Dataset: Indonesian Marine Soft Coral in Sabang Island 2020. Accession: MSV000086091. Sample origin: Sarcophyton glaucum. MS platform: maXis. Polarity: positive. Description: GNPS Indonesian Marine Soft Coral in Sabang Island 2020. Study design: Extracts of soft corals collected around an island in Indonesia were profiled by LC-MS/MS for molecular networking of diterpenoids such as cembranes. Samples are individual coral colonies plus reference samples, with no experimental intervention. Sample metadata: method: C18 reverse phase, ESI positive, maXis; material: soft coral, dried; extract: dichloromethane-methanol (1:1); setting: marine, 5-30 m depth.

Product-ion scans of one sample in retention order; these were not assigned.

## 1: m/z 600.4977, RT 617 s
[
	133.0766/29
	147.0942/30
	159.0958/63
	161.1114/55
	173.1123/27
	177.0712/30
	179.1253/36
	183.0962/28
	185.1123/29
	217.1035/43
	225.1474/39
	253.1818/34
	281.1776/88
	299.1884/89
	341.2005/40
	343.2173/54
	597.4506/68
	598.4695/100
]

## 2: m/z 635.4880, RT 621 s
[
	147.0945/3
	159.0958/6
	161.0735/2
	281.1750/3
	323.1786/3
	353.2229/6
	383.1348/2
	393.3012/4
	577.4564/4
	579.4434/3
	586.4792/6
	587.4770/5
	591.4534/5
	632.3765/3
	632.4837/12
	633.2455/3
	633.4865/14
	635.4875/100
]

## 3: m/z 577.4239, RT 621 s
[
	137.0733/2
	196.0801/3
	295.1891/2
	301.2055/4
	319.2176/4
	321.1679/8
	322.1966/2
	323.1894/11
	324.1971/2
	325.2021/7
	339.1848/3
	351.1718/4
	463.2973/18
	464.3025/8
	574.4570/5
	574.5305/10
	575.4275/100
	577.4210/63
]

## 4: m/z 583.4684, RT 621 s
[
	81.0386/3
	177.0693/2
	187.1264/2
	282.2688/3
	295.1879/3
	324.1972/2
	325.2037/17
	326.2065/4
	327.2205/19
	328.2230/4
	329.2357/35
	330.2376/10
	580.4435/7
	580.6365/5
	581.2715/3
	581.4531/38
	581.6409/4
	583.4678/100
]

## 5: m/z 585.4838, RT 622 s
[
	121.0756/5
	161.1127/3
	237.0912/2
	282.2653/4
	327.2192/27
	328.2203/3
	329.2357/78
	330.2376/29
	330.2739/3
	331.2546/5
	333.2328/3
	349.2637/3
	377.2324/3
	558.0070/3
	582.2731/3
	582.4604/15
	583.4683/100
	585.4836/72
]

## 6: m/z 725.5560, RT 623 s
[
	337.2654/3
	347.2123/4
	348.2117/2
	419.2493/3
	420.2505/2
	469.3112/30
	470.3120/11
	471.3244/2
	593.5189/3
	594.5178/2
	685.4413/5
	686.4364/2
	722.4819/2
	722.5427/2
	722.5681/3
	723.4762/2
	723.5618/3
	725.5546/100
]

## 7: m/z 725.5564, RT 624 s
[
	104.0787/1
	149.1089/1
	161.1119/1
	287.1917/1
	337.2618/3
	343.1821/2
	347.2111/1
	420.2555/1
	469.3086/42
	470.3119/10
	471.3118/1
	593.5101/4
	594.5107/1
	685.4325/2
	686.4441/1
	722.5526/2
	723.5472/2
	725.5570/100
]

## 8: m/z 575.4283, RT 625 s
[
	119.0613/8
	123.0523/9
	145.0796/9
	173.1149/8
	179.1253/12
	251.1763/9
	317.1978/26
	319.2134/13
	320.2451/14
	321.1752/16
	321.2345/10
	323.1851/18
	463.3013/9
	517.4570/11
	572.4983/100
	573.4512/58
	573.4964/90
	575.4256/59
]

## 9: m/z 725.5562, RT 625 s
[
	165.0709/1
	337.2628/2
	347.2142/1
	469.3099/36
	470.3128/9
	471.3174/1
	472.3201/1
	497.3381/1
	593.5128/2
	594.5102/1
	685.4359/2
	686.4437/1
	722.5560/1
	723.5821/1
	725.5561/100
]

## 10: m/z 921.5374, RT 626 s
[
	583.2090/10
	584.2134/5
	585.2054/5
	593.1968/2
	607.2554/4
	609.2396/3
	625.2214/38
	626.2271/19
	627.2195/16
	628.2191/6
	641.2610/5
	642.2247/18
	643.2323/100
	644.2327/45
	645.2305/40
	646.2350/13
	919.5695/4
	921.5343/41
]

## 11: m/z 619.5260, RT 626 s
[
	289.9324/6
	331.2538/6
	331.9434/9
	349.2648/6
	363.2780/37
	364.2852/12
	393.9637/10
	413.9693/10
	415.9667/9
	455.9809/13
	475.9908/12
	477.9850/23
	540.0011/70
	558.0153/22
	601.5543/11
	616.4841/6
	617.4769/6
	619.5264/100
]

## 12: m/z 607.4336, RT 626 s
[
	147.0954/7
	173.1129/7
	211.1324/6
	296.3200/6
	323.1888/6
	325.2071/6
	339.1929/7
	341.2049/6
	351.1835/10
	352.3832/8
	353.2032/19
	354.2071/5
	604.4360/10
	604.4796/8
	604.5698/6
	605.3309/6
	605.4704/25
	607.4326/100
]
